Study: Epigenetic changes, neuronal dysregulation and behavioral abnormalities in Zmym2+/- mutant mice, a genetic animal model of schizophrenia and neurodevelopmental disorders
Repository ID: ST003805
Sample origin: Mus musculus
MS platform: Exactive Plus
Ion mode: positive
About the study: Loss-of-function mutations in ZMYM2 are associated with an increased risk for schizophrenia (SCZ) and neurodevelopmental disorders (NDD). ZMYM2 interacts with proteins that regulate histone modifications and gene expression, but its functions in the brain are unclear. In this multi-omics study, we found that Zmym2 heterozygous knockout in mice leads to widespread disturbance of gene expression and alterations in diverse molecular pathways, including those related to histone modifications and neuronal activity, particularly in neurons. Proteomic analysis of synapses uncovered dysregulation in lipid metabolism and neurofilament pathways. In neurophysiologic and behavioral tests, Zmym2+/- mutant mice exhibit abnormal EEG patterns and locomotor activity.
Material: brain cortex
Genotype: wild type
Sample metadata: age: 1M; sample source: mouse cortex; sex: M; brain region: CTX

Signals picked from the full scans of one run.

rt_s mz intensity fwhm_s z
218 237.185 2.0e5 5 1
218 241.180 1.3e5 6 -
218 466.265 9.6e4 4 1
218 273.206 7.8e4 3 -
218 270.206 7.4e4 4 -
218 566.281 7.1e5 3 1
218 258.206 1.8e5 3 1
218 450.270 1.7e5 3 1
218 333.049 1.0e5 4 -
218 293.173 7.6e4 25 -
218 255.195 1.7e5 4 -
218 455.226 7.1e4 6 -
218 299.233 7.1e4 3 -
219 408.296 1.3e5 3 -
219 346.295 8.4e4 3 -
219 362.326 7.5e5 3 1
219 279.093 2.8e5 3 1
219 247.133 1.7e5 3 -
219 265.144 1.3e5 3 -
219 524.547 7.6e4 25 -
219 255.159 2.2e5 4 1
219 442.338 1.8e5 3 1
219 243.195 1.3e5 3 -
219 434.275 9.7e4 5 -
219 283.019 3.1e5 3 1
219 330.300 2.5e5 3 1
219 300.045 2.3e5 3 1
219 305.001 1.0e5 3 -
220 241.141 4.5e5 4 1
220 383.168 3.1e5 3 1
220 378.227 2.3e5 3 1
220 392.228 2.2e5 4 1
220 423.236 1.6e5 3 1
220 383.243 9.9e4 7 -
220 383.183 2.0e5 3 1
220 455.262 1.3e5 3 1
220 487.288 9.3e4 3 1
220 675.338 7.9e4 3 2
220 348.238 7.1e4 5 -
220 342.300 8.2e4 3 -
221 254.175 1.7e5 3 1
221 724.339 1.2e5 3 1
221 374.327 9.9e4 3 1
221 318.300 8.3e4 3 -
222 422.254 4.0e5 3 1
222 238.180 1.1e5 4 -
222 300.157 8.7e4 3 -
222 427.209 1.2e5 3 1
222 425.215 9.5e4 25 -
222 233.154 9.6e4 4 -
223 386.254 3.7e5 3 1
223 466.280 3.5e5 3 1
223 534.255 1.9e5 3 -
223 272.259 8.1e4 5 -
223 370.259 3.1e5 3 1
223 384.274 1.1e5 3 -
223 652.318 5.2e5 3 1
223 343.188 1.7e5 3 1
223 335.222 1.4e5 4 -
223 375.214 1.2e5 3 -
223 332.183 1.1e5 6 -
223 317.211 8.2e4 4 -
223 260.258 1.3e5 5 -
223 257.222 1.2e5 3 -
223 391.361 9.8e4 5 -
223 317.136 9.2e4 3 1
223 310.201 7.8e4 3 -
224 325.249 4.8e5 3 1
224 609.388 2.7e5 2 1
224 510.306 1.9e5 3 1
224 529.271 1.5e5 3 1
224 233.190 7.1e4 3 -
224 277.143 1.6e5 3 1
224 234.185 4.7e5 3 1
224 332.162 2.8e5 3 -
224 294.206 1.4e5 3 1
224 242.175 1.2e5 5 -
224 418.244 1.1e5 8 -
224 220.133 9.2e4 3 -
225 292.191 8.8e4 6 -
225 554.333 8.7e4 3 1
225 360.311 8.2e4 4 -
225 331.002 7.9e5 3 1
225 252.997 2.4e5 3 -
225 358.051 1.2e5 3 -
225 348.990 8.6e4 3 -
226 282.204 5.9e5 3 1
226 376.342 5.0e5 3 1
226 390.358 4.0e5 5 -
226 251.000 3.3e5 3 -
226 344.316 2.3e5 7 1
226 360.047 1.2e5 3 -
226 350.987 7.6e4 3 -
226 240.196 2.8e5 3 1
226 224.063 1.5e5 3 -
226 263.056 4.9e5 3 -
226 269.175 1.4e5 6 1
226 332.207 9.1e4 4 -
226 224.165 7.8e4 3 -
227 279.217 3.4e5 3 1
227 346.332 1.6e5 5 1
227 500.380 1.5e5 3 1
227 620.292 1.3e5 2 1
227 333.167 1.2e5 3 -
227 414.248 1.0e5 3 -
227 264.196 8.6e4 4 -
227 328.212 8.5e4 3 -
227 427.267 7.1e4 3 -
227 301.199 5.2e5 3 1
227 738.355 5.0e5 3 1
227 311.185 3.1e5 3 1
227 315.123 1.6e5 3 1
227 397.306 1.3e5 3 1
227 316.248 1.3e5 7 1
227 249.146 1.3e5 4 -
227 337.105 1.1e5 2 1
227 309.204 4.6e5 3 1
227 332.149 1.1e5 3 -
227 355.209 8.8e4 6 -
227 227.164 8.4e4 8 -
228 227.201 5.2e5 4 1
228 220.169 7.8e4 3 -
228 225.091 1.4e5 3 1
228 283.190 1.3e5 13 -
228 242.284 8.4e4 3 -
228 307.188 2.3e5 3 1
229 339.214 4.0e5 3 1
229 236.201 9.3e4 3 -
229 380.301 7.1e4 3 -
229 371.241 4.5e5 3 1
229 295.190 2.7e5 3 1
229 285.206 2.2e5 3 1
229 281.211 1.4e5 18 1
229 302.233 1.2e5 3 -
229 308.220 1.2e5 3 1
229 286.274 9.9e4 4 -
229 280.188 4.7e5 3 1
229 267.196 2.6e5 10 1
229 370.332 1.2e5 6 1
230 277.180 7.6e5 5 1
230 238.144 1.7e5 3 1
230 299.162 1.6e5 3 -
230 256.300 1.4e5 3 -
230 326.232 1.3e5 3 1
230 228.268 1.2e5 2 -
230 224.200 7.3e4 3 -
230 339.154 7.3e4 2 -
230 530.255 7.1e4 3 -
230 318.300 2.6e5 3 1
230 273.206 7.9e4 3 -
230 824.391 1.3e5 3 1
230 231.159 1.2e5 3 -
231 256.264 1.3e5 3 -
231 411.322 1.5e5 3 1
231 251.164 9.0e4 41 -
231 432.369 3.5e5 3 1
231 471.131 8.4e4 3 -
232 362.233 8.8e4 2 -
232 367.188 8.3e4 3 -
232 316.285 1.6e5 3 -
232 221.117 4.8e5 6 1
232 253.180 3.8e5 3 1
232 346.311 8.9e4 3 -
232 285.290 8.3e4 3 -
232 271.274 7.0e4 3 -
232 290.269 1.2e5 3 -
233 243.159 7.1e5 4 1
233 225.149 5.8e5 4 1
233 706.328 3.7e5 2 1
233 265.141 2.1e5 3 1
233 304.248 1.1e5 3 -
233 254.212 6.2e5 3 1
233 272.222 3.7e5 3 1
233 307.248 2.5e5 3 1
233 332.291 2.4e5 3 1
233 558.421 1.2e5 3 1
233 241.228 1.1e5 3 -
233 312.194 1.0e5 2 -
233 372.347 5.8e5 6 1
233 348.275 2.5e5 3 1
233 243.195 1.8e5 4 -
233 305.280 1.5e5 3 -
234 274.180 2.4e5 3 1
234 301.285 2.4e5 3 1
234 392.301 2.3e5 3 1
234 453.369 8.1e4 3 -
234 256.227 2.9e5 3 1
234 310.236 1.5e5 3 1
234 278.210 8.9e4 3 -
234 480.353 7.1e4 3 -
235 452.245 2.0e5 3 -
235 436.327 1.4e5 3 -
235 328.321 1.6e5 4 -
235 299.222 1.3e5 13 -
235 303.138 8.9e4 3 -
235 359.183 7.4e4 4 -
235 276.196 6.9e5 5 1
235 257.211 1.4e5 3 1
235 620.364 1.4e5 3 -
235 225.185 1.3e5 10 -
235 265.179 1.2e5 17 -
235 353.231 1.1e5 11 -
235 270.316 1.1e5 2 -
235 376.306 1.1e5 3 -
235 479.347 9.1e4 2 -
235 516.209 8.2e4 5 1
235 425.338 5.2e5 3 1
235 288.303 1.5e5 3 -
235 288.254 1.5e5 3 -
236 332.316 2.5e5 3 1
236 332.280 1.3e5 4 1
236 458.181 9.5e4 3 1
236 464.358 8.4e4 3 -
236 284.223 8.0e4 7 -
236 294.206 3.1e5 3 1
236 288.277 2.4e5 6 -
236 325.200 1.7e5 4 1
236 792.365 1.3e5 2 1
236 420.332 1.1e5 3 1
236 268.227 1.0e5 3 -
236 337.236 8.7e4 17 -
236 376.269 7.3e4 4 -
236 309.206 4.4e5 3 1
236 256.264 3.2e5 3 1
236 358.120 1.2e5 3 -
236 349.060 8.1e4 3 -
237 354.285 1.1e5 3 -
237 286.274 5.2e5 3 1
237 441.369 1.0e5 3 -
237 239.128 9.4e4 3 -
237 323.220 8.6e4 20 -
237 269.172 2.7e5 3 1
237 297.242 2.3e5 5 1
237 350.306 1.7e5 6 1
237 229.180 9.1e4 4 -
238 387.193 6.8e5 2 1
238 295.227 2.4e5 13 1
238 418.235 2.2e5 2 1
238 374.363 1.5e5 3 1
238 445.246 8.0e4 2 -
238 423.289 7.2e4 3 -
238 409.175 3.6e5 3 1
238 348.311 1.0e5 4 -
238 461.930 4.5e5 3 1
238 445.918 3.1e5 3 1
238 272.258 2.4e5 3 1
238 465.925 1.6e5 3 -
238 341.232 1.0e5 5 -
239 450.873 6.6e5 3 1
239 447.915 5.3e5 3 1
239 456.864 4.2e5 3 1
239 459.934 2.2e5 3 1
239 616.464 1.1e5 3 1
239 395.363 8.2e4 3 -
239 665.953 2.0e5 3 1
239 451.909 2.0e5 3 -
239 669.947 9.6e4 3 -
239 344.280 8.9e4 13 -
239 270.206 8.6e4 5 -
239 524.555 7.4e4 9 -
239 241.216 3.1e5 6 1
239 663.956 9.7e4 3 -
240 493.362 1.1e5 3 1
240 439.353 7.5e5 3 1
240 227.248 1.4e5 3 1
240 311.221 1.4e5 5 1
240 338.267 1.2e5 6 1
240 382.316 1.2e5 3 -
240 320.243 9.0e4 4 -
241 240.232 4.1e5 3 1
241 310.236 1.5e5 2 1
241 360.180 9.6e4 3 -
241 392.313 7.9e4 3 -
241 225.091 7.7e4 3 -
241 257.175 4.0e5 4 1
241 310.201 2.3e5 5 1
241 374.196 7.6e4 3 -
241 384.395 2.0e5 5 1
241 407.183 1.7e5 3 -
241 402.228 1.6e5 3 1
241 325.237 8.1e4 13 -
242 235.169 6.4e5 3 1
242 221.154 2.1e5 3 1
242 265.216 1.9e5 3 1
242 367.246 5.8e5 4 1
242 291.196 3.7e5 3 1
242 327.253 3.0e5 5 1
242 249.184 2.6e5 5 1
242 399.272 2.4e5 3 1
242 335.219 1.9e5 4 1
242 594.161 1.2e5 2 1
242 330.264 9.2e4 16 -
242 362.290 8.0e4 5 -
243 221.117 7.6e5 3 1
243 238.144 4.8e5 2 1
243 331.188 4.4e5 3 1
243 346.332 3.0e5 3 1
243 313.237 2.1e5 8 -
243 308.221 1.5e5 3 1
243 271.227 1.5e5 4 1
243 512.245 1.2e5 3 1
243 239.201 1.2e5 18 -
243 283.227 1.1e5 16 -
243 340.248 1.1e5 3 -
243 289.178 1.4e5 4 1
243 440.277 1.2e5 3 1
243 364.284 8.3e4 5 -
243 341.094 1.9e5 2 1
243 309.242 1.4e5 7 1
243 305.220 1.1e5 4 -
243 279.194 9.9e4 7 -
244 238.067 4.1e5 164 -
244 409.343 2.6e5 3 1
244 355.368 1.5e5 5 -
244 432.311 7.5e4 3 -
244 242.284 1.3e5 3 -
244 313.144 2.4e5 3 1
244 286.238 1.7e5 3 1
245 337.075 5.3e5 3 1
245 346.135 2.6e5 3 1
245 269.211 2.0e5 28 1
245 280.264 1.5e5 4 -
245 332.119 1.3e5 2 1
245 281.051 1.1e5 3 -
245 339.373 1.1e5 5 1
245 674.505 1.1e5 3 1
245 431.325 8.5e4 3 -
245 297.083 6.2e5 3 -
245 224.063 1.5e5 3 -
245 298.082 1.2e5 3 -
245 320.256 1.1e5 3 -
245 299.079 8.6e4 3 -
245 398.326 1.8e5 9 1
245 315.093 8.7e4 2 -
245 410.411 7.9e4 3 -
245 344.316 6.0e5 3 1
245 298.274 3.1e5 4 1
245 438.319 2.2e5 8 1
245 310.236 1.3e5 3 -
246 388.342 2.6e5 4 1
246 318.300 2.2e5 3 1
246 263.201 1.8e5 3 -
246 228.268 1.7e5 3 -
246 543.449 7.9e4 3 -
246 410.324 2.9e5 3 1
246 507.377 2.5e5 3 -
246 288.253 2.0e5 6 1
246 272.194 8.1e4 5 -
246 223.096 9.3e4 3 -
247 310.201 6.2e5 3 1
247 271.190 4.7e5 5 -
247 243.138 1.1e5 3 -
247 253.144 9.1e4 3 -
247 284.222 3.3e5 6 1
247 253.180 1.7e5 5 1
247 514.224 9.4e4 3 -
247 374.327 9.1e4 3 -
247 298.347 2.2e5 3 1
247 340.284 7.1e4 6 -
247 311.126 1.8e5 3 1
248 244.227 1.4e5 3 -
248 241.264 1.3e5 3 -
248 369.262 1.1e5 5 -
248 380.277 9.8e4 5 -
248 249.185 3.4e5 3 1
248 315.195 1.7e5 3 1
248 329.316 7.2e4 3 -
249 269.247 5.7e5 3 1
249 259.190 2.5e5 3 1
249 406.293 1.3e5 9 1
249 408.308 3.7e5 5 1
249 251.200 2.1e5 3 1
249 351.251 1.0e5 4 -
249 332.280 7.5e5 3 1
249 256.227 2.3e5 3 1
249 384.311 1.4e5 12 1
249 316.285 8.2e4 8 -
249 386.326 3.0e5 6 1
249 352.321 2.1e5 7 1
249 296.258 8.2e4 6 -
249 339.253 8.1e4 25 -
250 226.216 1.8e5 4 1
250 525.411 1.5e5 3 -
250 398.288 8.2e4 3 -
250 464.358 7.6e5 3 1
250 316.302 8.6e4 7 -
250 508.385 3.2e5 3 1
250 318.328 2.9e5 7 -
250 552.410 1.1e5 2 1
250 360.347 1.0e5 3 -
250 481.385 1.0e5 3 1
250 569.438 9.1e4 3 1
250 225.221 1.3e5 4 -
251 253.216 3.0e5 5 1
251 293.209 3.0e5 4 1
251 501.427 9.2e4 6 1
251 267.172 6.4e5 3 1
251 271.227 3.0e5 3 1
251 423.358 2.8e5 3 1
251 324.251 2.5e5 5 -
